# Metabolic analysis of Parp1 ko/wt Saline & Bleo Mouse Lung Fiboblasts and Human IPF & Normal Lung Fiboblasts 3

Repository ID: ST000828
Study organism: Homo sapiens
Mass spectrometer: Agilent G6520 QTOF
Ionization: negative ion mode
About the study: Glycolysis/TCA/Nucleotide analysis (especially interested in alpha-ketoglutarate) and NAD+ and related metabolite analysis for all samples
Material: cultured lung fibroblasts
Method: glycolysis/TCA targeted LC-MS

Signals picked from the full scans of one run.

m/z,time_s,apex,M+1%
134.047,451,6.4e2,-
171.014,452,1.0e3,-
229.133,452,7.5e2,-
539.138,452,7.0e2,-
142.019,452,6.8e2,-
316.061,453,6.0e2,-
208.934,453,5.8e2,-
347.009,454,7.1e2,-
279.231,455,6.4e2,-
960.975,455,6.3e2,-
176.988,456,1.1e3,-
357.217,456,9.4e2,-
593.975,456,7.4e2,-
417.078,456,5.7e2,-
199.168,458,6.5e2,-
211.064,458,6.0e2,-
884.009,458,5.9e2,-
242.010,459,9.1e2,-
325.020,459,5.9e2,-
225.082,460,6.0e2,-
387.018,461,8.6e2,-
154.945,462,1.3e3,-
183.006,462,9.8e2,-
177.041,462,7.4e2,-
121.035,463,1.5e3,-
176.989,463,1.4e3,-
289.102,463,1.3e3,-
174.991,463,1.1e3,-
136.894,463,7.0e2,-
209.074,463,6.3e2,-
207.009,463,6.3e2,-
94.925,463,6.1e2,-
195.035,463,6.0e2,-
357.925,464,9.1e2,-
173.110,464,8.0e2,-
299.005,464,7.9e2,-
325.011,464,7.2e2,-
279.233,464,6.0e2,-
311.168,465,8.5e2,-
274.054,465,7.8e2,-
